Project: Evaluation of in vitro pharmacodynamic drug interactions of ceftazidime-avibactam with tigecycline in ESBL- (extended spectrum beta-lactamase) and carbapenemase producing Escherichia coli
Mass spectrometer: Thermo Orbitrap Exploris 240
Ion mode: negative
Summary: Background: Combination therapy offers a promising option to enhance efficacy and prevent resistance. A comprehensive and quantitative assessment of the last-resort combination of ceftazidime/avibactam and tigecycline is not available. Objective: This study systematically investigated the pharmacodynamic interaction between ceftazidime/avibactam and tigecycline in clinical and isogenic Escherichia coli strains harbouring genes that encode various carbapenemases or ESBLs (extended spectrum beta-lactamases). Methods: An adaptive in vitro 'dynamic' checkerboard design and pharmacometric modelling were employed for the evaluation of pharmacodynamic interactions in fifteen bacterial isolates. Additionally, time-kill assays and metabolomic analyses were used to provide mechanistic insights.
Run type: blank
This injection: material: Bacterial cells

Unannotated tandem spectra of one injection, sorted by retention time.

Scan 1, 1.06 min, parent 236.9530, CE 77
strong (>30%): 116.9286 99.9258
medium (5-30%): 78.8425 145.6102

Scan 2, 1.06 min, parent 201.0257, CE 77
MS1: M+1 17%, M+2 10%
strong (>30%): 59.0140
medium (5-30%): 76.8545 123.9544 70.1148 138.4993 94.2974 147.1354

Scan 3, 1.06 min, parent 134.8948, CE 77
strong (>30%): 134.8950
medium (5-30%): 99.9261 92.5175 131.4521

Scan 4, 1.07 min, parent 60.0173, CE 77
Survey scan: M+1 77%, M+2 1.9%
strong (>30%): 60.0173
weak (<5%): 59.0139

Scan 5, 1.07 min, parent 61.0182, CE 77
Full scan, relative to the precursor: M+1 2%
strong (>30%): 61.0182

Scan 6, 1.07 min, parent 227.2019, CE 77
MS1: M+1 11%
strong (>30%): 227.2029
medium (5-30%): 84.0391

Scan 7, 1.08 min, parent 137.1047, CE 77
strong (>30%): 137.1046
medium (5-30%): 89.7160 47.5013 41.8957 50.7252 60.2896 128.4962 77.6256

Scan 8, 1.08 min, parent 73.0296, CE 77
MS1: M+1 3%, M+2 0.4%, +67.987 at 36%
strong (>30%): 73.0296

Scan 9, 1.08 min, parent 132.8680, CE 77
strong (>30%): 132.8681
medium (5-30%): 106.3850
weak (<5%): 54.8725 53.0118

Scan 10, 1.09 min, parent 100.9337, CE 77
strong (>30%): 100.9338
medium (5-30%): 83.9313 45.9995 57.0354

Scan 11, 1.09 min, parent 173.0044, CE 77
strong (>30%): 154.9476
medium (5-30%): 76.9700 49.8726 52.2938
weak (<5%): 43.7339 78.6184

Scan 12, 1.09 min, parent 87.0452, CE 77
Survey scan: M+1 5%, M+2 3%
strong (>30%): 87.0456 44.4424 84.6027 78.4433
medium (5-30%): 63.7026

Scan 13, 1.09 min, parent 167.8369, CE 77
strong (>30%): 132.8682
medium (5-30%): 167.8371 141.9309
weak (<5%): 108.0751

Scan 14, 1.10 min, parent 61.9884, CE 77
strong (>30%): 61.9885
medium (5-30%): 45.9935

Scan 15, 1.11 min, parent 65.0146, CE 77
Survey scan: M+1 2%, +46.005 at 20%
strong (>30%): 65.0146
weak (<5%): 41.2352

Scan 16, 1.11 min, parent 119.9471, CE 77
strong (>30%): 61.9885
medium (5-30%): 77.4504

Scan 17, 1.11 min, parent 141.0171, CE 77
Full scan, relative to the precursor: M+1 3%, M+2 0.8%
strong (>30%): 59.0139

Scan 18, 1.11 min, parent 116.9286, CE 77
strong (>30%): 116.9288
medium (5-30%): 99.9258 73.0296
weak (<5%): 97.8552

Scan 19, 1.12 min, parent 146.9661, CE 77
strong (>30%): 61.9885
medium (5-30%): 45.9936 69.8874
weak (<5%): 48.9672 48.9636

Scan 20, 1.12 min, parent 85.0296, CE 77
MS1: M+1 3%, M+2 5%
strong (>30%): 85.0297 83.8472

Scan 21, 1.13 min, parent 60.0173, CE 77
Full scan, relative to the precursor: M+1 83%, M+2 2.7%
strong (>30%): 60.0173

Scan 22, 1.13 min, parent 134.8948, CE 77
strong (>30%): 134.8946
medium (5-30%): 99.9261 57.0506 59.8911 55.0359

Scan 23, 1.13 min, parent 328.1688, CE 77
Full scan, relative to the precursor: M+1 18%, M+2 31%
strong (>30%): 181.8672 77.0468 231.8975 257.2368

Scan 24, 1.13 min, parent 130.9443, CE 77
strong (>30%): 100.9340
medium (5-30%): 122.2962 49.7233 116.2328 52.8549 117.4709 99.4008 46.5641 48.4189 63.6801 55.7259

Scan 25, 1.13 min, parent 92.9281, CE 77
strong (>30%): 92.9286 47.0320 46.0406 66.7220 40.4976 70.6755

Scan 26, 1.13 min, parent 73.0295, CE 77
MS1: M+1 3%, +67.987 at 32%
strong (>30%): 73.0296

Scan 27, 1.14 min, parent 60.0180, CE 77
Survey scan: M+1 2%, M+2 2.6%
strong (>30%): 60.0173

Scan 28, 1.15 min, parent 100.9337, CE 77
strong (>30%): 100.9338
medium (5-30%): 83.9311 93.9481

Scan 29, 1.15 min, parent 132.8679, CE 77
strong (>30%): 132.8680
medium (5-30%): 54.4491 67.1191 46.0317 42.4221 128.4140

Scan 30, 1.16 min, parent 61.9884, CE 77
strong (>30%): 61.9884
medium (5-30%): 45.9935

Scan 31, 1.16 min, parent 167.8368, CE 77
strong (>30%): 132.8681
medium (5-30%): 48.4480 60.7318 54.4689 49.9485 46.2064 68.4181 90.9742

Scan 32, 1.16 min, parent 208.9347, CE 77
strong (>30%): 107.0058 130.1027 56.9539 178.9113 80.9991 72.0604 108.0958 166.7974 77.8920 110.1150 55.0276 88.1022 54.0204 84.9312 126.8971 110.1051 156.8814 59.9559 182.9436 69.8957 47.0417 151.8280 71.0528 61.9191

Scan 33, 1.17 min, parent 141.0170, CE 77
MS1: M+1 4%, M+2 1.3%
strong (>30%): 59.0139

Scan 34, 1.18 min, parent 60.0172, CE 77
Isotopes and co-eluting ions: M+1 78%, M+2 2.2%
strong (>30%): 60.0173

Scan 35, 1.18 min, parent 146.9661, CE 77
strong (>30%): 61.9885
weak (<5%): 123.0944

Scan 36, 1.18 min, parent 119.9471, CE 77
strong (>30%): 61.9885
medium (5-30%): 58.3405

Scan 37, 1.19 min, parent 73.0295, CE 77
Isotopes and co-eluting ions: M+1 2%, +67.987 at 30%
strong (>30%): 73.0296
weak (<5%): 72.9150

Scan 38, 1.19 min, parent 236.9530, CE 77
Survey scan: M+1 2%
strong (>30%): 116.9287 99.9260
medium (5-30%): 215.2733 65.0797 57.0746

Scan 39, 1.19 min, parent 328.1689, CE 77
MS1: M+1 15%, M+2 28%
strong (>30%): 54.1179 59.1211 194.2890

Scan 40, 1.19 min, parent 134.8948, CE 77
strong (>30%): 134.8947
medium (5-30%): 99.9263 63.0061 56.0549

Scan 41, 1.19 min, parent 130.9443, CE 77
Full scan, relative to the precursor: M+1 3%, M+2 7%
strong (>30%): 100.9336
medium (5-30%): 90.0103 113.0825 79.0875 91.9113

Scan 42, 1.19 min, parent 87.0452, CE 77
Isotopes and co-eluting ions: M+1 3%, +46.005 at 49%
strong (>30%): 87.0455 43.7799 63.5002
medium (5-30%): 75.5560

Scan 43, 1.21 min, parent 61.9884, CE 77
strong (>30%): 61.9885
medium (5-30%): 45.9935

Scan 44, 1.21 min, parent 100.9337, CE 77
strong (>30%): 100.9338
medium (5-30%): 83.9307

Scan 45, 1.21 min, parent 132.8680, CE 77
strong (>30%): 132.8682
medium (5-30%): 65.0146 106.0416

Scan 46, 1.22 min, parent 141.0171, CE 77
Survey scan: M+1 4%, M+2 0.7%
strong (>30%): 59.0139

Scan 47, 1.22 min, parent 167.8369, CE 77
strong (>30%): 132.8680
medium (5-30%): 167.8371 58.8994 83.0822

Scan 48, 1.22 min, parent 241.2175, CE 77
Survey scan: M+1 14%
strong (>30%): 241.2170
medium (5-30%): 169.7446

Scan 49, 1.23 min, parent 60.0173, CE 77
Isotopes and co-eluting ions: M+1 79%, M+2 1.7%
strong (>30%): 60.0173

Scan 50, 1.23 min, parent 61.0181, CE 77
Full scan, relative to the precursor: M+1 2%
strong (>30%): 61.0181

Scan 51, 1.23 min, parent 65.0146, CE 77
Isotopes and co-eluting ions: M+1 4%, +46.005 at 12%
strong (>30%): 65.0146
weak (<5%): 64.0068
